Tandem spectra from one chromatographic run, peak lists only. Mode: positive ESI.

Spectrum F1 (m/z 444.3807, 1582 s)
426.4249:100 427.3167:84 388.3736:16 425.7271:13 318.2603:13 409.3167:12 371.3911:11 386.3691:10 400.4143:9 370.3945:8 408.4509:8 372.4329:8 314.3372:7 381.3738:7 257.2623:7 398.4095:7 359.2714:6 412.3737:6 403.2403:6 402.3585:5 270.2151:5 165.1858:5

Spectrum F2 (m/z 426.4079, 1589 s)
408.4292:100 409.3752:84 366.3784:19 370.3162:16 368.4206:15 380.4506:11 391.4102:11 239.1857:11 352.4373:9 367.3145:8 371.3789:6 424.4341:6 267.2746:5 369.4071:5 268.2846:5 394.7222:5 384.3838:5 238.2277:4 214.2058:4 382.4434:4 398.3636:4 378.1142:3

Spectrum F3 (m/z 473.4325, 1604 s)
455.4294:100 417.3148:68 456.4368:47 347.3002:12 413.4612:12 399.3412:10 415.4428:9 438.4317:8 385.3755:7 233.2246:6 346.3005:6 341.3203:5 437.5218:5 239.2030:5 269.2482:5 389.3997:5 329.3290:5 418.2906:4 401.4382:4 237.1776:4 319.3421:4 441.3509:4

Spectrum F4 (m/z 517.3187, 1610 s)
499.4276:100 459.3556:18 457.2821:17 391.3227:16 461.3553:15 481.4999:14 377.2681:14 500.5410:12 471.5580:12 498.4176:9 485.4744:8 291.2494:7 443.4500:6 429.4189:6 401.0099:6 249.2146:5 213.0867:5 311.1908:5 473.4219:5 327.1700:5 482.3639:5 356.3302:4

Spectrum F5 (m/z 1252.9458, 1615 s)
1236.0886:100 1234.9313:22 405.3135:21 347.1464:21 291.3390:11 928.0021:10 407.3606:10 581.5963:9 349.3519:8 289.2152:8 425.4924:8 657.5609:7 367.3168:7 465.0381:7 541.5165:7 483.4572:7 521.4796:6 715.6143:5 1042.9010:5 1191.5192:5 763.6652:5 309.2318:5

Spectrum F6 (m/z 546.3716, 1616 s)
487.2788:100 104.1069:55 133.0857:19 291.2320:13 403.2027:13 165.0905:9 146.9816:9 341.3056:6 121.0647:5 459.2682:5 406.4073:5 177.1106:4 109.1010:4 247.2051:4 123.1167:3 528.4807:3 210.1540:3 95.0854:3 167.0491:3 121.1009:3 204.1031:3 210.1842:3

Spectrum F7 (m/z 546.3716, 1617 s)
529.4641:100 528.5271:50 487.4614:29 459.3846:21 527.6301:17 510.5737:10 537.6635:8 488.5482:7 511.5041:6 514.5998:5 486.3907:5 434.4827:4 530.7070:4 455.4495:4 485.4669:4 502.5965:3 290.2112:3 493.4879:3 461.2525:3 462.4852:3 489.5666:3 470.5500:3

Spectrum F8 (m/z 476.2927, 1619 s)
459.3966:100 441.3326:55 458.6767:19 195.0676:9 457.5124:9 440.4800:7 385.2764:6 364.3548:3 420.3166:3 363.3413:2

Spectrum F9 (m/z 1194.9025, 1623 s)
1178.0531:100 1177.2438:25 347.3188:11 349.3381:10 1088.6592:10 291.3125:9 773.5360:9 813.6841:7 407.2036:7 405.4620:7 425.4970:6 289.0009:6 768.7764:6 984.9424:5 1133.6709:5 305.3477:5 599.7737:5 1176.5452:5 892.0458:5 581.6306:5 826.6498:4 954.7133:4

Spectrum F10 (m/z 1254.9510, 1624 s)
1238.1023:100 1237.1426:43 658.7228:17 775.7487:16 290.3288:16 466.5691:13 408.3116:13 484.5799:12 407.4543:12 524.5143:12 998.5404:12 1217.0538:11 581.6456:10 1195.8937:10 291.2806:10 523.3159:9 924.6667:9 916.4607:9 821.6672:8 831.7762:7 368.3348:7 541.5193:7

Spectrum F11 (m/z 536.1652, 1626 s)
299.0615:100 281.0509:57 149.0447:54 415.0361:40 344.9760:23 167.0553:17 359.0282:17 221.0839:10 223.0632:10 341.0174:8 239.0944:7 326.9653:5 225.0427:4 104.1070:4 147.0656:3 355.0700:3

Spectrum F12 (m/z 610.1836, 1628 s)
355.0693:100 285.0092:27 221.0838:25 299.0614:20 239.0944:16 149.0446:15 281.0508:13 400.9842:10 415.0358:10 418.9947:7 167.0551:5 344.9758:5 266.9983:3 225.0423:3 489.0554:2 309.2788:2

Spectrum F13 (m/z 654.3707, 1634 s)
637.4182:100 598.3706:86 597.4267:29 636.6033:20 595.5955:19 582.4262:14 596.7699:13 594.4501:11 622.4688:7 599.3975:6 297.3329:5 447.2773:4 367.2435:4 542.3087:4 618.5819:3 448.3372:3 519.3495:3 635.7422:3 386.3303:3 368.2827:2 638.2620:2 645.8646:2

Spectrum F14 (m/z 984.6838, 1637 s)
227.1999:100 199.1686:99 255.2311:36 171.1375:36 111.0439:4 155.0697:3 99.0440:2

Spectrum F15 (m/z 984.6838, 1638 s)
227.1684:100 967.7471:74 255.2063:66 199.1698:20 968.8491:20 966.8193:19 331.3129:9 911.5807:8 287.2946:7 503.5143:6 256.2126:6 949.1018:5 228.0872:5 619.5112:5 921.5844:5 531.4423:5 870.6423:5 487.4152:5 555.4483:5 359.3036:4 785.5197:4 897.4681:4

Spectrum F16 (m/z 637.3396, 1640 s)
353.1873:100 581.2881:83 393.0858:26 581.2121:25 525.2257:21 165.0309:15 297.1247:13 525.1631:12 337.0236:8 241.0619:7 147.1168:4 469.1147:3 449.1483:3 239.0824:2 229.0987:2

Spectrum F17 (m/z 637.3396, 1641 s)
581.3651:100 628.4393:10 353.2552:8 525.2758:5 582.1031:5 393.1576:2

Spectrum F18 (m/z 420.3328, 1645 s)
403.3333:100 285.1855:30 347.2828:10 401.6889:8 229.2432:5 346.3084:4 374.4099:4 364.3417:3 360.3985:3 291.2869:3 362.3606:3 385.3022:3 363.3982:2 375.4219:2 390.4726:2 336.2826:2

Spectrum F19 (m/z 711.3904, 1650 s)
653.4569:100 693.5142:46 694.5090:29 651.5955:25 637.3563:18 655.5493:16 692.8331:15 652.6646:14 581.1931:11 702.1106:10 650.9583:9 638.4006:9 533.7526:9 675.6985:9 612.7959:8 309.3160:8 667.3857:7 613.6909:7 626.6309:7 425.3362:7 616.7307:6 624.5824:6

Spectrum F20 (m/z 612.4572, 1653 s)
357.0668:100 133.0857:68 355.0691:67 356.0696:40 285.0092:35 149.0445:32 221.0837:32 287.0063:26 239.0943:24 299.0612:21 301.0581:20 402.9815:17 177.1117:16 286.0091:15 223.0802:14 420.9929:13 241.0909:12 417.0337:12 300.0617:12 281.0502:11 283.0481:10 167.0552:10

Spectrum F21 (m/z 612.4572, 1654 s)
595.4888:100 357.0876:30 355.0825:15 356.0836:11 596.1679:4 579.1528:3 358.1087:2

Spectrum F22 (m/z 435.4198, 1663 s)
417.4619:100 151.1168:14 322.9305:12 123.0991:8 399.4250:8 109.0786:7 193.1714:6 379.2888:6 321.1256:5 275.2961:4 191.1784:4 418.3940:4 378.3864:4 165.1292:4 293.2416:4 233.2545:4 389.4132:4 137.1335:3 149.1386:3 347.3213:3 311.2837:3 375.4139:3

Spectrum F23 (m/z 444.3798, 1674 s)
426.3615:100 388.3219:81 427.2889:61 223.1706:40 386.4342:30 384.3278:30 318.2322:30 224.1776:26 387.3712:22 300.3316:19 371.3994:13 409.3986:12 296.3600:10 359.2714:10 206.1570:9 205.1537:9 286.2066:8 412.2797:7 370.2450:7 324.3154:7 339.3206:6 230.1657:6

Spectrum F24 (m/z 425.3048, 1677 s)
323.2140:100 407.3740:76 369.2424:63 267.1294:44 381.3533:39 397.2536:16 321.2369:15 211.0591:15 408.3381:11 351.3431:10 406.4575:8 365.3256:7 303.1847:6 389.3128:5 140.1409:4 324.0619:4 341.3679:3 352.3426:3 325.3053:3 367.2958:3 271.2841:3 307.3463:3

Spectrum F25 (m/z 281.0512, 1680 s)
263.2370:100 224.7700:37 245.2988:16 235.1866:14 123.0777:14 109.1033:13 137.1585:12 207.2063:12 95.1026:11 151.1799:10 221.1961:9 223.1808:6 97.1059:6 193.1246:6 181.2022:6 262.3266:5 264.3128:5 125.1439:5 253.2693:4 179.2262:4 205.9983:4 166.1974:4

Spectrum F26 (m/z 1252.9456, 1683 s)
1236.0964:100 1235.1313:41 347.2411:23 1203.3667:21 289.2874:17 889.9675:15 1167.8448:15 291.2920:13 1198.6398:13 465.5009:12 985.8341:12 773.8313:10 639.6201:10 1176.0763:10 754.1287:10 650.7185:8 1044.6931:8 697.7341:8 1122.9912:8 862.7306:8 1217.9161:8 1009.6808:7

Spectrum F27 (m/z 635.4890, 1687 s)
627.0311:100 617.6034:20 618.5723:18 523.4281:13 575.5415:10 627.6573:8 577.6950:5 231.2035:4 547.5488:3 579.4785:3 343.4041:3 405.3405:3 561.4716:3 480.5016:3 589.6151:3 184.0691:3 385.3797:3 365.2372:3 327.8319:2 576.9362:2 530.0752:2 625.8837:2

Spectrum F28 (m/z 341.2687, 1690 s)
324.3612:100 282.2428:21 230.0942:17 268.2489:14 229.1172:14 325.2511:13 300.2937:13 306.3083:11 116.9561:9 286.1560:9 296.3345:4 281.2641:4 310.2589:3 307.3390:3 298.3423:3 311.2261:2 226.0160:2

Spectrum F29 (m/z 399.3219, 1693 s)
299.1687:100 381.3835:65 255.1805:64 343.3081:50 382.3085:43 273.2035:20 371.3011:19 199.0673:15 380.6656:13 339.3463:11 353.4112:11 129.0193:10 287.1955:10 149.1390:8 363.3755:8 325.3170:6 315.2684:6 357.3491:6 245.2050:5 341.2494:5 269.2079:5 297.2220:5

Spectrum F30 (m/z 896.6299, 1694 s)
227.1771:100 199.1186:63 879.6831:47 711.7744:8 459.3276:6 878.6434:6 487.4061:5 809.7405:4 503.4818:4 531.5021:4 811.4541:3 331.2756:3 228.0506:3 271.3042:2 359.3214:2 689.7456:2 243.1907:2

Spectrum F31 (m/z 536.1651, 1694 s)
299.0613:100 149.0446:63 281.0507:53 344.9756:33 167.0552:20 415.0359:14 359.0280:13 221.0839:10 225.0425:9 223.0630:8 239.0943:8 326.9650:7 341.0176:6 104.1068:3 284.1523:3 147.0655:3 355.0692:3 283.0295:3

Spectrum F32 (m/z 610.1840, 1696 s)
355.0692:100 285.0092:28 221.0838:25 299.0613:22 239.0943:16 149.0446:15 281.0508:12 415.0358:11 400.9842:10 418.9945:8 167.0552:5 344.9762:4 266.9981:3 225.0425:3 489.0542:2

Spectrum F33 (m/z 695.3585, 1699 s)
639.4985:100 677.5690:98 678.5446:69 593.5270:55 311.3550:34 637.4783:28 537.4686:27 676.8655:22 686.7065:15 312.3670:13 635.6566:13 660.7975:10 583.4656:9 686.0206:9 621.5496:9 594.5743:8 563.5705:8 571.2015:7 608.6429:7 659.5583:7 597.6485:7 555.5582:6

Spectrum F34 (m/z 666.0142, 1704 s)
173.1532:100 117.0908:62 115.1114:47 174.1568:32 175.1323:24 233.1744:22 184.0749:11 231.1958:9 116.1144:8 647.5896:7 115.0753:7 106.8908:7 118.0940:6 234.1791:6 177.1109:5 318.2447:5 581.5067:5 218.8349:5 132.1406:5

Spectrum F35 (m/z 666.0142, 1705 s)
657.1450:100 656.4597:16 173.0909:12 298.9246:8 328.0708:6 233.2358:6 231.1470:6 647.5809:5 357.0427:5 289.1838:4 648.6088:4 605.5829:4 609.4910:4 357.9669:3 174.1342:3 386.0271:3 328.9386:3 405.3561:3 240.8015:3 347.2699:3 299.8187:3 175.1486:3

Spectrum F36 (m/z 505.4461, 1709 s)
393.3831:100 281.2262:26 487.4983:6 351.3845:5 394.0692:4 488.5076:4

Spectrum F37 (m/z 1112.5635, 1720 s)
1063.8009:100 1094.7329:92 1049.0356:60 985.0613:47 969.8630:42 1080.9260:39 788.7504:38 1095.8403:37 909.6039:35 945.8951:33 953.5708:32 778.7029:31 621.9117:27 331.2862:25 699.5474:24 734.7324:24 566.6189:23 966.8057:22 353.2778:21 625.5434:21 782.0640:19 845.9337:18

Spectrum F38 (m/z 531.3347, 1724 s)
475.2596:100 309.1608:31 446.3591:22 377.3015:15 443.2334:13 419.1965:12 441.2557:12 418.2915:5 401.1866:5 419.2970:4 345.1249:4 204.1012:3 363.1349:3 206.1660:3 305.0924:3 123.1170:3 109.1011:2 385.1923:2

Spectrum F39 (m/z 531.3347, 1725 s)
475.2864:100 513.4710:15 446.4315:14 441.3145:4 377.4268:4 473.4111:3 471.2512:3 418.4242:3 457.2467:3 419.3585:3 512.5294:2 476.2212:2 514.4559:2

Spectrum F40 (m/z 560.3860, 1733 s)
542.5195:100 543.4459:79 473.4123:54 541.5620:36 551.9662:23 475.3795:21 448.4969:20 500.4774:20 502.4940:19 524.6664:16 525.4810:15 472.7113:15 501.4919:14 372.3822:13 515.6905:11 503.5447:10 504.4485:10 516.5105:8 528.6267:7 309.2993:7 438.4796:7 474.2200:6

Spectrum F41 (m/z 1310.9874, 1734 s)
1294.2655:100 1293.6589:96 1292.5695:67 523.4637:62 291.2431:46 831.7968:43 1225.4301:32 349.4261:30 1164.1573:30 810.7087:27 926.6594:26 541.5129:25 1127.2400:24 1006.0144:23 773.8583:22 1223.9662:21 1267.1749:21 483.5461:21 1161.9362:20 1099.7571:20 1053.9700:18 753.6191:18

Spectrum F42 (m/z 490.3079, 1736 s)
472.3928:100 473.3275:43 455.4067:14 434.2899:12 471.4200:7 430.4105:7 378.3381:7 377.2357:6 351.4359:6 416.3800:6 371.2605:4 427.4891:4 432.4707:4 429.3164:3 399.2844:3 445.5008:3 446.3956:3 373.3268:2 405.2666:2 415.3903:2 481.2883:2 195.2028:2

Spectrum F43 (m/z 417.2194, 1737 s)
361.2367:100 363.2368:12 375.2479:9 319.1571:6 399.3603:5 305.1332:4 362.1672:2

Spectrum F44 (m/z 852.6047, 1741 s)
227.1684:100 199.1341:55 835.6412:41 834.6910:9 765.5923:5 487.3932:4 228.0430:3 459.4638:3 331.2717:3 255.2720:2 503.4887:2 667.6594:2 359.3127:2

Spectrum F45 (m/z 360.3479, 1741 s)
191.1062:100 342.2781:43 192.1094:42 304.0804:12 115.0752:9 97.0651:6 97.1012:4 111.1175:4 109.1011:3 149.0589:3 187.1117:3 123.1170:2 115.0322:2 297.3358:2

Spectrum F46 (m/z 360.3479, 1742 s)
305.0700:100 115.0477:76 342.3028:18 343.2278:16 263.1317:13 307.1819:12 191.0522:12 319.1155:8 97.0780:7 99.0924:6 304.2132:5 192.0456:5 141.1326:4 111.1115:4 253.3056:4 127.0529:4 235.2990:4 113.0531:4 109.1148:3 151.1547:3 290.3007:3 305.6960:3

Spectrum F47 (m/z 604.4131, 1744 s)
227.2179:100 132.1005:100 587.6116:64 586.6023:62 228.2231:35 492.5478:33 491.5045:25 585.6981:16 568.5329:15 544.5759:14 546.5515:13 569.5178:11 560.5897:11 518.6233:8 595.8065:8 474.4381:7 545.5717:6 520.7304:6 385.4548:6 516.4734:6 455.2130:6 229.0867:6

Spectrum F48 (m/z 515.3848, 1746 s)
497.4294:100 459.4394:51 498.3924:26 479.4550:14 455.3968:13 457.4113:12 403.4060:11 473.4131:10 389.3445:9 441.3396:7 267.2476:5 480.5008:5 469.3333:5 269.1984:5 439.4506:5 458.8304:5 397.3543:4 375.3164:4 233.2846:4 349.0295:4 422.8799:4 357.3854:4

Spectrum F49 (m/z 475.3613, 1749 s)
419.2246:100 418.2217:30 363.1616:25 362.1589:17 475.3643:11 361.1556:3 195.1379:3 417.3687:3 196.1412:2

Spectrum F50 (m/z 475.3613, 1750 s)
458.3729:100 419.2657:92 418.2873:55 457.3011:11 417.3380:8 420.1225:2

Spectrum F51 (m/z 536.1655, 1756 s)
299.0613:100 281.0507:57 149.0446:51 415.0359:39 344.9756:24 359.0280:16 167.0552:16 221.0838:11 223.0631:10 341.0172:8 239.0944:7 326.9651:5 225.0424:4 147.0655:3 355.0691:2

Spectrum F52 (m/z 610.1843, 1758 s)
355.0693:100 285.0092:27 221.0838:25 299.0614:22 307.1886:18 239.0944:17 149.0446:16 526.3622:16 306.1808:14 281.0508:12 415.0361:11 400.9842:10 592.4089:8 418.9951:8 344.9757:5 167.0552:5 508.3526:5 525.3875:4 266.9985:3 225.0426:3 289.1776:2

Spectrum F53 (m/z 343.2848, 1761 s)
325.3291:100 283.3185:54 282.3153:8 299.3142:5 287.2011:5 123.1168:5 301.3291:5 325.2529:5 149.0596:4 255.1203:4 183.0618:4 189.1268:4 135.0802:3 217.1567:3 326.9838:3 217.1219:2 175.1118:2 259.2038:2 106.8906:2 259.1679:2

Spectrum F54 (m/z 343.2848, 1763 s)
325.3555:100 231.1451:39 119.0503:13 283.2952:7 259.3226:6 287.2972:6 326.3578:5 243.1693:3 101.0551:3 217.2341:3 211.1647:2 311.2926:2

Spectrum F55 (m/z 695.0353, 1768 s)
173.1532:100 117.0909:79 115.1115:49 174.1565:29 175.1323:27 233.1731:24 115.0752:16 118.0941:12 184.0728:12 116.1147:9 106.8937:8 101.0956:8 496.7037:7 654.0777:7 201.8155:7 578.5034:6 410.3844:6 505.8566:6 544.9310:6 399.7748:6 344.0729:6 260.1499:6

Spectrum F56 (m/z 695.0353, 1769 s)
685.9624:100 173.0995:23 269.8607:17 677.6709:15 231.1164:13 328.0116:11 299.3712:11 356.9756:10 686.5921:10 233.1359:9 174.1077:7 289.2303:7 405.2880:7 386.1263:5 676.7109:5 232.1508:5 291.2301:5 444.6713:5 175.0828:5 481.1455:5 348.2832:4 328.8127:4

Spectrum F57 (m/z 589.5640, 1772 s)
571.4788:100 306.2475:76 502.6049:48 311.3623:25 531.4857:24 529.4824:20 572.4326:18 458.5507:18 477.4969:18 573.3832:11 553.6357:7 431.3499:7 533.4858:7 459.3671:7 543.5917:7 534.5173:6 418.4367:6 325.2197:6 527.4135:5 385.3244:5 557.4884:5 545.4573:5

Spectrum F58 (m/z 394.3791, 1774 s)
376.3915:100 377.3535:42 336.4109:11 296.3670:9 358.3906:7 362.4235:7 109.1469:6 334.4097:6 310.3761:5 338.3217:5 152.1517:5 349.4105:4 320.3957:4 350.4293:4 337.3034:3 348.3657:3 154.1711:3 156.1400:3 164.1901:3 359.3375:3 280.3043:3 324.3712:3

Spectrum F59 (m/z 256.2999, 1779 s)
238.2823:100 239.0952:60 196.0888:24 220.2162:14 214.1838:11 197.0962:7 221.0742:7 186.2386:5 200.1836:4 198.1188:4 195.1698:4 183.1450:4 167.1058:4 158.0602:3 223.2055:3 224.1882:3 184.0086:3

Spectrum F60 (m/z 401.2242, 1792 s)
345.1749:100 383.3577:27 311.3107:12 365.4079:7 346.1799:7 384.3860:6 355.3520:4 343.2852:3 300.3022:3 289.2014:3 341.3470:2

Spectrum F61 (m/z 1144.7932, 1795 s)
1127.9738:100 271.3194:23 359.3273:17 901.7511:14 255.2788:7 945.7212:7 1126.9723:6 619.5151:5 509.4414:5 557.2772:5 795.6224:5 531.3627:4 575.5391:4 529.4159:4 447.3983:4 331.3292:4 535.3019:4 601.5426:3 485.3163:3 751.6670:3 375.2671:3 1079.9924:3

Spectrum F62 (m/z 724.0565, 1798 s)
173.1533:100 117.0909:58 115.1116:42 175.1325:28 174.1568:24 233.1738:20 118.0939:11 115.0754:10 231.1949:9 116.1149:9 101.0959:9 234.1787:7 176.1355:7 232.1989:5 291.2156:4 146.9823:3 99.0800:3 159.1379:3 289.2377:3 184.0714:3 175.1558:2 319.3204:2

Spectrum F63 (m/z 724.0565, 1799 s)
714.9502:100 173.1135:33 298.9535:29 328.0768:27 269.9030:26 233.1643:23 231.1385:23 706.7065:14 357.1814:12 232.2153:12 386.4583:11 289.1791:11 241.0100:11 174.0972:10 406.4503:9 291.1973:9 502.5185:9 625.6917:9 405.2623:8 347.1068:8 663.7267:7 270.8188:7

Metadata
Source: Homo sapiens
Mass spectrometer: LTQ Orbitrap Velos
Treatment: icMERS-CoV infection
Method: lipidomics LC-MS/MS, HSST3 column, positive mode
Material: primary lung fibroblasts
Time: 36 h
Dataset: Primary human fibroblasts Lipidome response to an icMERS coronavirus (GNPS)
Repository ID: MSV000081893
